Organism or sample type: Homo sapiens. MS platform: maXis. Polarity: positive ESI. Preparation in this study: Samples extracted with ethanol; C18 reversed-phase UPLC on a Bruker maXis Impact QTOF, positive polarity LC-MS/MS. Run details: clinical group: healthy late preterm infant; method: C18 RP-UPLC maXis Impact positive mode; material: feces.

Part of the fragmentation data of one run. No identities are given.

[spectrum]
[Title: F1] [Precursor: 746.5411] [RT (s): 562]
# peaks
[99.0818] 207
[108.0887] 168
[115.0767] 303
[117.0929] 1000
[157.1053] 208
[157.1229] 247
[175.1346] 516
[184.0748] 210
[186.1248] 245
[233.1777] 352
[255.1636] 157
[313.2052] 232
[331.2127] 196
[337.1050] 137
[371.2436] 197
[389.2571] 487
[447.2981] 521
[448.2976] 186
[505.3410] 562
[506.3444] 153
[563.3812] 487
[564.3840] 145
[584.4948] 400
[585.4901] 171
[621.4250] 373
[679.4721] 232
[680.4790] 157
[737.5119] 292

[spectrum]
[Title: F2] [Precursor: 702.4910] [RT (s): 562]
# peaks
[87.0455] 181
[99.0825] 50
[108.0851] 40
[117.0928] 93
[157.1245] 55
[175.1340] 45
[184.0756] 1000
[185.0779] 32
[203.1293] 93
[233.1758] 34
[237.0044] 36
[295.1609] 30
[341.1949] 52
[365.1398] 123
[367.1485] 32
[417.2548] 66
[423.2093] 50
[475.2929] 68
[533.3327] 49
[540.4689] 54
[699.4792] 50
[700.4929] 31

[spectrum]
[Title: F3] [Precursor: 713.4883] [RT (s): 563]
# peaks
[87.0460] 49
[115.0772] 48
[117.0922] 30
[157.1232] 21
[175.1360] 31
[184.0735] 26
[200.1242] 27
[250.2553] 62
[262.2556] 249
[263.2583] 31
[264.2741] 31
[265.2742] 19
[280.2657] 45
[281.2675] 20
[417.2539] 21
[447.2951] 27
[504.4854] 20
[505.3382] 34
[516.4861] 58
[534.4968] 44
[621.4235] 25
[690.4830] 27
[690.9845] 32
[694.6435] 38
[695.6533] 21
[710.4285] 29
[711.5471] 51
[713.4853] 1000

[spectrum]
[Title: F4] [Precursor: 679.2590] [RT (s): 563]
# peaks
[184.0751] 426
[185.0792] 43
[337.1084] 454
[338.1106] 70
[365.1414] 1000
[366.1435] 240
[367.1471] 31
[677.4723] 86

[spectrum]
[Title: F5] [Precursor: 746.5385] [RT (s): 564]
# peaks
[87.0456] 156
[99.0815] 211
[115.0759] 408
[117.0929] 969
[157.1061] 410
[157.1235] 404
[175.1349] 783
[186.1260] 366
[233.1769] 556
[291.2194] 200
[313.2019] 333
[331.2136] 387
[371.2473] 167
[389.2555] 923
[390.2589] 216
[429.2885] 167
[447.2984] 1000
[505.3398] 745
[506.3407] 236
[561.3668] 158
[563.3817] 583
[564.3903] 235
[621.4254] 632
[622.4344] 233
[679.4685] 501
[680.4702] 236
[737.5111] 339
[738.5127] 146

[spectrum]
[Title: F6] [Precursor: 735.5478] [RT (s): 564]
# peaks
[87.0458] 106
[99.0804] 83
[108.0867] 171
[115.0765] 93
[117.0922] 254
[137.1090] 64
[157.1233] 144
[166.1302] 54
[175.1347] 188
[184.0756] 296
[233.1775] 79
[252.2716] 47
[264.2703] 173
[265.2570] 112
[272.2619] 65
[282.2819] 564
[283.2865] 113
[300.2939] 248
[318.3029] 48
[518.4969] 43
[536.5094] 198
[537.5157] 53
[554.5211] 1000
[555.5248] 334
[556.5281] 85
[572.5325] 449
[573.5323] 151
[574.5382] 50

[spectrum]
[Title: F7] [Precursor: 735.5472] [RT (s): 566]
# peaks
[87.0458] 109
[99.0818] 77
[108.0873] 174
[115.0766] 71
[117.0922] 165
[137.1088] 57
[157.1244] 110
[166.1298] 47
[175.1342] 179
[184.0748] 150
[233.1770] 77
[252.2709] 42
[264.2704] 203
[265.2561] 89
[272.2621] 70
[282.2822] 582
[283.2858] 111
[300.2929] 271
[318.3039] 65
[518.4988] 45
[536.5089] 223
[537.5117] 56
[554.5200] 1000
[555.5242] 365
[556.5265] 73
[572.5320] 460
[573.5357] 171
[574.5361] 45

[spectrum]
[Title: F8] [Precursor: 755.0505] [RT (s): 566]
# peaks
[99.0828] 230
[115.0763] 408
[117.0925] 1000
[157.1046] 569
[157.1214] 365
[175.1351] 925
[186.1265] 532
[215.1469] 250
[233.1766] 526
[244.1677] 201
[313.2013] 267
[331.2132] 331
[371.2417] 234
[389.2571] 862
[390.2597] 221
[447.2968] 861
[448.3051] 186
[503.3235] 172
[505.3416] 828
[506.3418] 214
[563.3860] 599
[564.3861] 308
[621.4259] 709
[679.4673] 487
[680.4707] 185
[737.5109] 419
[738.5156] 238
[753.4984] 196

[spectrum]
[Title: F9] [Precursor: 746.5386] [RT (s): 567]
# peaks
[87.0446] 147
[99.0824] 271
[115.0765] 501
[117.0925] 1000
[157.1062] 313
[157.1232] 314
[175.1340] 610
[186.1261] 217
[233.1771] 349
[313.2030] 247
[331.2114] 328
[371.2439] 184
[387.2383] 189
[389.2537] 652
[390.2581] 172
[445.2830] 156
[447.2973] 813
[448.3030] 216
[505.3396] 633
[506.3436] 246
[561.3691] 159
[563.3830] 561
[564.3918] 167
[621.4238] 494
[622.4265] 159
[679.4671] 418
[680.4720] 160
[737.5119] 355

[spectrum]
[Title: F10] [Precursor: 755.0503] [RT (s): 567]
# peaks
[81.0330] 243
[99.0810] 222
[115.0768] 466
[117.0928] 1000
[157.1069] 542
[175.1349] 881
[185.1198] 197
[186.1264] 488
[233.1790] 582
[291.2191] 266
[313.2012] 304
[331.2148] 348
[389.2545] 875
[445.2803] 285
[447.2987] 993
[448.2989] 309
[503.3281] 251
[505.3403] 947
[506.3460] 184
[563.3833] 957
[564.3832] 276
[621.4230] 587
[622.4291] 373
[679.4665] 507
[680.4694] 224
[737.5079] 498
[738.5124] 343
[753.4877] 208

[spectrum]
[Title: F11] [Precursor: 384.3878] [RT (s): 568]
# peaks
[62.0638] 178
[71.0872] 92
[81.0709] 135
[85.1028] 189
[95.0872] 284
[97.1023] 74
[109.1006] 104
[133.1019] 57
[366.3791] 875
[367.3612] 1000
[368.3636] 251
[384.3866] 362

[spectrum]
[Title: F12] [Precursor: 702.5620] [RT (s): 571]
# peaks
[184.0753] 1000
[185.0786] 54
[238.2548] 120
[250.2548] 521
[251.2589] 133
[262.2549] 66
[263.2605] 60
[264.2710] 141
[268.2667] 66
[365.1357] 107
[492.4815] 53
[504.4839] 150
[505.4883] 87
[522.4957] 114
[523.4971] 56
[684.5437] 56
[699.4880] 39

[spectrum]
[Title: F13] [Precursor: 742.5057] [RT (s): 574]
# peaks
[87.0460] 54
[115.0758] 31
[117.0924] 33
[157.1215] 32
[184.0764] 20
[186.1228] 15
[203.1294] 22
[229.1472] 16
[233.1772] 24
[260.2386] 16
[359.2071] 15
[387.2390] 17
[389.2569] 21
[417.2514] 24
[447.2994] 17
[475.2948] 16
[505.3351] 24
[506.3398] 15
[533.3349] 19
[563.3854] 24
[621.4279] 19
[719.4980] 19
[737.5157] 27
[739.5222] 30
[739.5745] 63
[740.5106] 21
[740.5672] 33
[742.5058] 1000

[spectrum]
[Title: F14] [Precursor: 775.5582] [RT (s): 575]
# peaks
[99.0814] 170
[108.0877] 176
[115.0768] 233
[117.0919] 1000
[157.1054] 250
[157.1232] 305
[175.1342] 705
[186.1256] 314
[233.1771] 468
[255.1622] 136
[291.2199] 154
[313.2022] 290
[331.2144] 256
[371.2417] 119
[389.2543] 613
[390.2582] 135
[447.2971] 823
[448.3014] 193
[487.3293] 116
[505.3412] 703
[506.3436] 158
[563.3814] 585
[564.3911] 170
[621.4247] 489
[622.4272] 183
[679.4684] 413
[680.4719] 151
[737.5094] 279

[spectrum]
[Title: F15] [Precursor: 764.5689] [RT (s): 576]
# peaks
[87.0452] 355
[97.0652] 56
[99.0820] 295
[101.0972] 99
[108.0879] 807
[115.0775] 423
[117.0924] 1000
[118.0927] 65
[137.1085] 348
[157.1236] 635
[159.1400] 65
[166.1303] 229
[175.1345] 864
[176.1359] 80
[184.0741] 71
[195.1500] 89
[204.1571] 70
[231.1629] 60
[233.1768] 517
[291.2217] 112
[309.2292] 179
[349.2569] 78
[367.2748] 137
[425.3118] 60
[687.3527] 59
[761.5267] 97
[761.5889] 76
[762.5536] 119

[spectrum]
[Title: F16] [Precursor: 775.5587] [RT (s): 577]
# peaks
[81.0319] 129
[87.0449] 125
[99.0821] 244
[108.0869] 167
[115.0762] 308
[117.0919] 1000
[157.1059] 254
[157.1236] 316
[175.1343] 722
[186.1254] 313
[215.1480] 124
[233.1767] 366
[291.2213] 139
[313.2011] 177
[331.2121] 250
[389.2540] 597
[447.2979] 762
[448.2996] 172
[505.3406] 591
[506.3447] 154
[563.3823] 549
[564.3861] 150
[619.4099] 154
[621.4246] 481
[622.4277] 190
[679.4682] 426
[680.4667] 141
[737.5093] 370

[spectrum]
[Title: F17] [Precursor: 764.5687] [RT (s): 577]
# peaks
[59.0520] 49
[79.0666] 74
[87.0452] 479
[99.0826] 267
[101.0966] 129
[108.0868] 920
[115.0765] 409
[117.0920] 1000
[118.0952] 73
[137.1079] 392
[157.1232] 508
[158.1279] 74
[159.0680] 40
[159.1389] 54
[166.1294] 138
[175.1335] 704
[176.1386] 96
[184.0757] 66
[204.1579] 67
[233.1770] 387
[234.1782] 48
[291.2197] 113
[309.2290] 136
[367.2743] 107
[425.3145] 60
[483.3582] 44
[761.5378] 61
[762.5386] 64

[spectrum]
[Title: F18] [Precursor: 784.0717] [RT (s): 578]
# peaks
[81.0329] 224
[99.0824] 221
[115.0773] 372
[117.0918] 1000
[157.1049] 422
[157.1238] 484
[175.1346] 890
[184.0739] 194
[186.1255] 436
[233.1773] 425
[244.1691] 154
[313.2020] 215
[331.2115] 265
[389.2545] 759
[390.2591] 186
[445.2809] 168
[447.2976] 860
[448.3036] 152
[503.3219] 150
[505.3405] 884
[506.3452] 212
[563.3828] 715
[564.3849] 160
[621.4247] 638
[622.4286] 248
[679.4656] 545
[680.4679] 225
[737.5089] 463

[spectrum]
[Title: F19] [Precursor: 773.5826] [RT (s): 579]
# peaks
[99.0818] 246
[108.0868] 178
[115.0770] 495
[117.0917] 1000
[157.1054] 428
[157.1234] 381
[175.1346] 804
[186.1251] 315
[233.1776] 448
[313.2015] 303
[331.2119] 416
[387.2393] 199
[389.2557] 892
[445.2807] 220
[447.2982] 943
[448.3003] 249
[503.3213] 213
[505.3389] 747
[506.3459] 183
[563.3829] 702
[564.3859] 218
[621.4250] 681
[622.4274] 223
[679.4686] 493
[680.4730] 179
[737.5043] 412
[738.5125] 211
[771.5259] 187

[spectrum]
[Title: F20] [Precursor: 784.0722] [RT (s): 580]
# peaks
[99.0820] 305
[115.0763] 379
[117.0920] 1000
[157.1057] 491
[157.1214] 356
[175.1350] 739
[184.0742] 170
[186.1265] 393
[215.1480] 229
[233.1767] 455
[313.2043] 219
[331.2168] 234
[387.2390] 181
[389.2531] 717
[445.2851] 204
[447.2969] 997
[448.3035] 157
[503.3246] 234
[505.3382] 835
[506.3446] 198
[563.3821] 741
[619.4092] 231
[621.4241] 702
[679.4677] 663
[680.4678] 212
[737.5109] 382
[738.5109] 195
[780.9606] 176

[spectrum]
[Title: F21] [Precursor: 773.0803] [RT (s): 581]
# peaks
[87.0454] 147
[99.0822] 208
[115.0764] 556
[117.0923] 727
[157.1238] 397
[175.1349] 508
[186.1244] 191
[233.1768] 339
[313.2021] 206
[331.2113] 204
[387.2392] 245
[389.2557] 475
[445.2819] 280
[447.2970] 592
[448.2984] 119
[503.3236] 182
[505.3396] 567
[506.3430] 133
[561.3685] 147
[563.3831] 467
[619.4052] 119
[621.4246] 437
[622.4282] 154
[677.4529] 120
[679.4656] 400
[680.4724] 138
[737.5094] 304
[771.5247] 1000

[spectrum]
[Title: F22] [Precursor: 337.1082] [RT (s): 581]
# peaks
[335.1873] 83
[337.1076] 1000

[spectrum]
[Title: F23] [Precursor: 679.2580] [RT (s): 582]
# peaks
[184.0752] 64
[337.1075] 486
[338.1109] 103
[365.1391] 1000
[366.1420] 202
[677.4786] 49

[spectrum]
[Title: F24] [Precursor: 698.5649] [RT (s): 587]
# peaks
[184.0747] 267
[252.2707] 168
[253.2750] 41
[264.2705] 1000
[265.2738] 186
[272.2625] 36
[282.2805] 104
[283.2855] 31
[506.5030] 71
[518.4958] 216
[519.5009] 62
[520.5134] 118
[536.5070] 64
[537.5130] 34
[695.4386] 33
[695.5586] 119
[696.5588] 56
[698.5621] 100

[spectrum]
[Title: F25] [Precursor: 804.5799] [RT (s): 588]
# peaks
[87.0456] 146
[99.0813] 330
[115.0763] 424
[117.0920] 1000
[157.1045] 241
[157.1233] 368
[175.1340] 728
[186.1260] 232
[215.1486] 136
[233.1776] 390
[313.2001] 240
[331.2114] 229
[371.2431] 202
[389.2555] 579
[390.2591] 173
[447.2957] 805
[448.3015] 204
[505.3373] 576
[506.3428] 174
[563.3818] 543
[564.3809] 196
[621.4240] 404
[622.4289] 198
[679.4680] 522
[680.4708] 158
[737.5074] 304
[795.5487] 207
[796.5562] 145

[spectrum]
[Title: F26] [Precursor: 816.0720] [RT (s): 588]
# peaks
[99.0818] 18
[115.0763] 13
[117.0923] 52
[157.1072] 23
[175.1350] 41
[186.1263] 29
[215.1473] 17
[233.1777] 18
[291.2183] 10
[313.2011] 17
[331.2121] 18
[389.2542] 40
[447.2955] 62
[448.3002] 17
[505.3390] 66
[506.3406] 15
[563.3829] 67
[564.3850] 16
[621.4226] 63
[622.4296] 12
[679.4658] 45
[680.4709] 14
[737.5118] 41
[738.5116] 11
[795.5516] 27
[796.5571] 13
[814.5627] 96
[816.0713] 1000

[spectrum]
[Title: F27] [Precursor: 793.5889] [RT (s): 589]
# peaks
[59.0534] 50
[79.0667] 65
[87.0456] 359
[99.0811] 445
[108.0872] 732
[115.0766] 449
[117.0919] 1000
[118.0953] 71
[133.0867] 64
[137.1082] 371
[157.1236] 498
[159.1389] 74
[166.1294] 192
[173.1212] 52
[175.1339] 789
[176.1359] 121
[195.1514] 66
[204.1550] 110
[215.1662] 87
[231.1593] 52
[233.1768] 429
[234.1796] 63
[291.2177] 85
[309.2320] 92
[349.2608] 57
[367.2715] 69
[425.3148] 103
[426.3196] 49

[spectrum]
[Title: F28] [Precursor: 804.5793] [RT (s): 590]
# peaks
[99.0820] 352
[108.0865] 255
[115.0762] 651
[117.0920] 1000
[157.1059] 359
[157.1232] 467
[175.1343] 988
[186.1255] 420
[233.1760] 701
[291.2180] 210
[313.2002] 260
[331.2117] 349
[371.2433] 237
[389.2549] 752
[447.2968] 945
[448.3000] 257
[505.3386] 843
[506.3426] 203
[563.3824] 786
[564.3846] 276
[621.4232] 751
[622.4306] 261
[679.4658] 617
[680.4715] 208
[737.5093] 512
[738.5096] 205
[795.5458] 314
[796.5553] 211

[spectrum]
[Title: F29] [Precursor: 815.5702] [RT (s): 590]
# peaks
[99.0819] 19
[115.0768] 12
[117.0920] 47
[157.1055] 25
[157.1221] 16
[175.1330] 37
[186.1258] 35
[215.1475] 13
[233.1749] 23
[313.2008] 12
[331.2112] 14
[389.2525] 38
[445.2763] 12
[447.2969] 61
[448.2998] 14
[505.3385] 53
[506.3418] 14
[563.3827] 62
[564.3825] 15
[621.4244] 52
[622.4208] 12
[679.4659] 39
[680.4714] 13
[737.5100] 39
[738.5065] 10
[795.5521] 27
[796.5551] 12
[815.5706] 1000

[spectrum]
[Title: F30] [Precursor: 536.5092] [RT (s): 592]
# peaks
[95.0881] 106
[115.0744] 86
[117.0920] 122
[236.2395] 84
[252.2349] 103
[252.2702] 191
[262.2561] 201
[263.2413] 145
[264.2718] 1000
[265.2788] 226
[268.2672] 82
[280.2656] 832
[281.2684] 185
[282.2801] 361
[283.2882] 87
[298.2772] 504
[299.2826] 124
[318.7949] 142
[336.8047] 167
[363.7946] 77
[381.8041] 174
[389.2601] 82
[426.8065] 81
[489.8169] 82
[505.3376] 80
[518.5001] 74
[533.3837] 98
[533.4159] 80

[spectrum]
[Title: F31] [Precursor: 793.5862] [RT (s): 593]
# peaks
[87.0454] 542
[99.0818] 235
[101.0956] 81
[108.0870] 691
[115.0762] 409
[116.0791] 76
[117.0920] 1000
[137.1077] 467
[157.1238] 511
[159.1400] 124
[166.1280] 150
[175.1334] 783
[176.1382] 94
[195.1524] 52
[204.1559] 58
[215.1605] 86
[231.1588] 72
[233.1752] 411
[234.1750] 66
[251.1889] 68
[291.2162] 119
[309.2307] 80
[359.2092] 51
[367.2711] 142
[417.2563] 70
[425.3174] 129
[475.2997] 74
[533.3340] 72

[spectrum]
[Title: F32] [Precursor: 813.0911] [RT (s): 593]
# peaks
[81.0316] 220
[99.0810] 508
[115.0762] 452
[117.0912] 980
[157.1048] 342
[157.1230] 458
[175.1346] 1000
[186.1264] 457
[215.1464] 250
[233.1771] 527
[244.1654] 240
[291.2226] 223
[313.1981] 220
[331.2126] 296
[389.2546] 918
[390.2573] 253
[447.2963] 781
[505.3390] 688
[506.3437] 251
[561.3607] 216
[563.3823] 723
[564.3868] 211
[621.4222] 658
[679.4672] 714
[680.4715] 210
[737.5091] 554
[738.5158] 343
[795.5519] 294

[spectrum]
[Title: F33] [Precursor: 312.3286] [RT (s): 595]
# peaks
[84.0833] 76
[98.0983] 84
[105.0345] 245
[149.0606] 810
[293.2417] 47
[294.3195] 148
[310.1346] 49
[312.3277] 1000

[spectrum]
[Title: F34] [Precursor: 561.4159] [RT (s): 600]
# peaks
[109.1016] 33
[151.1124] 39
[236.2393] 39
[250.2557] 134
[262.2549] 935
[263.2577] 251
[264.2700] 32
[280.2663] 162
[281.2699] 42
[310.3124] 78
[331.2130] 60
[371.2386] 34
[389.2553] 58
[409.2718] 42
[438.2961] 57
[542.5023] 79
[559.4011] 61
[559.4714] 37
[561.4175] 1000

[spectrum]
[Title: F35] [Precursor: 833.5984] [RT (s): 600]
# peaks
[87.0458] 154
[99.0818] 246
[108.0871] 192
[115.0768] 541
[117.0917] 1000
[157.1047] 307
[157.1235] 425
[175.1340] 715
[186.1254] 251
[233.1761] 430
[291.2193] 182
[313.2024] 136
[331.2110] 169
[389.2526] 556
[447.2973] 595
[448.2958] 144
[505.3371] 557
[506.3387] 134
[563.3789] 534
[564.3823] 146
[621.4221] 533
[622.4265] 174
[679.4664] 470
[680.4668] 188
[737.5077] 399
[738.5119] 135
[795.5491] 292
[796.5563] 144

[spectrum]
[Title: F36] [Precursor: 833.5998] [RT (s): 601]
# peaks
[99.0815] 317
[108.0877] 218
[115.0757] 388
[117.0919] 1000
[157.1056] 281
[157.1225] 520
[175.1339] 699
[186.1252] 384
[233.1755] 527
[291.2194] 156
[331.2120] 299
[389.2526] 530
[445.2797] 160
[447.2960] 802
[448.3005] 214
[503.3224] 176
[505.3378] 562
[506.3398] 210
[561.3652] 202
[563.3820] 517
[564.3802] 178
[619.4102] 187
[621.4227] 474
[622.4242] 190
[679.4646] 543
[737.5057] 339
[795.5485] 328
[796.5490] 217

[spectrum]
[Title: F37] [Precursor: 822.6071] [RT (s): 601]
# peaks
[79.0651] 54
[87.0447] 299
[97.0662] 52
[99.0804] 410
[101.0972] 101
[108.0869] 805
[115.0766] 415
[117.0916] 1000
[137.1078] 447
[157.1232] 509
[159.1382] 58
[166.1282] 227
[173.1189] 60
[175.1339] 951
[176.1380] 115
[195.1509] 67
[204.1567] 100
[215.1653] 102
[231.1598] 52
[233.1762] 511
[234.1747] 91
[251.1879] 61
[262.1945] 48
[291.2159] 162
[309.2289] 103
[367.2725] 167
[425.3146] 173
[483.3579] 95

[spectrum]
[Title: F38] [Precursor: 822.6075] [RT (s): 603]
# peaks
[87.0452] 313
[97.0658] 78
[99.0807] 323
[101.0962] 83
[108.0868] 810
[115.0766] 444
[117.0917] 997
[118.0960] 115
[137.1080] 300
[157.1237] 440
[158.1260] 63
[159.1373] 85
[166.1281] 210
[173.1176] 66
[175.1334] 1000
[176.1386] 57
[195.1487] 101
[204.1565] 109
[215.1648] 65
[233.1761] 490
[234.1803] 105
[251.1883] 57
[262.1978] 79
[291.2181] 163
[309.2283] 95
[349.2585] 63
[367.2723] 87
[425.3094] 86

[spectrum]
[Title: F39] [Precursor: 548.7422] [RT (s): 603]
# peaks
[79.0671] 55
[87.0457] 394
[97.0647] 66
[99.0803] 315
[108.0858] 55
[115.0753] 210
[117.0918] 453
[118.0971] 57
[125.0946] 81
[133.1031] 67
[135.1179] 62
[137.1023] 62
[149.0964] 60
[157.1243] 151
[175.1333] 236
[233.1754] 136
[250.2554] 172
[262.2537] 1000
[263.2615] 90
[264.2749] 77
[280.2657] 113
[291.1968] 62
[309.2344] 57
[319.2252] 82
[337.1083] 68
[494.0056] 90
[516.4890] 68
[546.4054] 62

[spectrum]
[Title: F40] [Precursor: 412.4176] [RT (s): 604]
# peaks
[62.0626] 273
[67.0533] 33
[71.0868] 94
[81.0714] 124
[85.1026] 173
[95.0867] 159
[97.1011] 58
[99.1178] 45
[105.0710] 46
[107.0855] 55
[109.1018] 160
[111.1195] 44
[123.1189] 95
[137.1321] 34
[151.0782] 31
[161.1341] 43
[394.4059] 1000
[395.3283] 35
[395.3930] 927
[396.3950] 307
[397.3925] 80
[410.3476] 41
[412.4176] 586

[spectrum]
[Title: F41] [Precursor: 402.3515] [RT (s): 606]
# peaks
[108.0576] 49
[109.0644] 36
[121.0653] 34
[136.0525] 346
[137.0607] 1000
[138.0666] 497
[139.0714] 36
[149.0616] 87
[149.0987] 41
[150.0682] 144
[151.0749] 36
[163.0746] 115
[164.0827] 43
[177.0912] 877
[178.0954] 157
[191.1079] 87
[399.3122] 36
[400.3091] 46
[402.3518] 595

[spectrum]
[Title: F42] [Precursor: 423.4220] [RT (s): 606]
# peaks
[83.0862] 33
[95.0853] 51
[97.1030] 35
[107.0850] 31
[133.0664] 33
[134.9841] 62
[135.1176] 54
[152.9954] 515
[161.1338] 31
[162.9796] 302
[180.9896] 1000
[181.9944] 41
[199.0011] 160
[237.0518] 42
[421.3494] 40

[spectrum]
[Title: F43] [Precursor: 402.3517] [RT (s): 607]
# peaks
[109.0654] 58
[121.0638] 41
[136.0529] 387
[137.0605] 1000
[138.0674] 390
[149.0597] 46
[149.0966] 56
[150.0689] 151
[151.0731] 45
[163.0765] 132
[177.0920] 786
[178.0947] 103
[191.1083] 54
[192.1142] 41
[400.3131] 36
[402.3518] 453

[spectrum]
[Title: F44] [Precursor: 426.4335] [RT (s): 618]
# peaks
[81.0714] 68
[123.1178] 51
[133.1039] 55
[134.9868] 49
[137.0986] 66
[145.1032] 48
[149.0976] 141
[149.1317] 55
[152.9954] 289
[159.1156] 72
[162.9799] 144
[163.1110] 127
[163.9817] 50
[165.0920] 1000
[173.1314] 50
[177.0930] 164
[180.9910] 485
[191.1085] 214
[191.1846] 54
[205.1248] 155
[219.1388] 107
[289.2148] 49
[303.2397] 55
[385.3499] 48
[409.3518] 52
[409.4123] 57
[424.3749] 48
[426.4329] 62

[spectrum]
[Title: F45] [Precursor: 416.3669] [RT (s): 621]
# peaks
[122.0734] 32
[150.0685] 213
[151.0760] 1000
[152.0812] 147
[177.0923] 60
[191.1077] 173
[416.3679] 283

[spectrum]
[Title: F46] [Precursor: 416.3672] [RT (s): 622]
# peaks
[123.0808] 37
[150.0681] 202
[151.0760] 1000
[152.0811] 149
[177.0918] 58
[191.1075] 182
[416.3682] 239

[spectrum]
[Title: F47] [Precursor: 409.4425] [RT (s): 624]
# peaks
[69.0714] 142
[71.0872] 96
[81.0719] 98
[83.0873] 277
[85.1026] 122
[95.0859] 170
[97.1024] 557
[102.0940] 55
[107.0870] 113
[109.0998] 145
[111.1178] 274
[119.0888] 86
[121.0645] 122
[121.1027] 92
[123.1177] 62
[133.1004] 61
[135.1158] 94
[137.1331] 68
[149.1353] 100
[173.0994] 59
[175.1483] 113
[368.3894] 1000
[369.3528] 60
[369.3954] 269
[394.4051] 124
[407.3729] 55

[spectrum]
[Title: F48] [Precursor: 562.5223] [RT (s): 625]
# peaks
[250.2541] 101
[252.2714] 79
[262.2542] 1000
[263.2574] 198
[264.2700] 635
[265.2732] 161
[280.2650] 171
[281.2694] 38
[282.2801] 117
[544.5112] 79

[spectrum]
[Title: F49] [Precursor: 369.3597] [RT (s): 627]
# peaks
[81.0724] 90
[83.0873] 102
[93.0724] 156
[95.0881] 291
[97.1047] 118
[105.0721] 280
[107.0883] 226
[109.1040] 424
[119.0880] 248
[121.1036] 216
[123.1196] 169
[133.1041] 316
[135.1194] 398
[137.1354] 83
[145.1044] 118
[147.1201] 999
[148.1235] 114
[149.1346] 248
[159.1192] 113
[161.1363] 1000
[162.1398] 114
[173.1385] 85
[175.1513] 263
[187.1528] 99
[189.1691] 95
[201.1657] 122
[215.1835] 177
[369.3583] 502

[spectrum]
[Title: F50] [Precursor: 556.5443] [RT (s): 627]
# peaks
[252.2727] 250
[253.2746] 44
[264.2740] 1000
[265.2791] 157
[272.2633] 32
[282.2855] 224
[283.2878] 53
[300.2945] 67
[506.5005] 45
[518.5019] 75
[538.5284] 85
[539.5432] 57
[540.5372] 30

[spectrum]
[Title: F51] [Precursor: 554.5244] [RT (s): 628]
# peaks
[252.2732] 298
[253.2778] 83
[264.2739] 1000
[265.2761] 254
[282.2845] 183
[283.2876] 48
[518.5032] 60
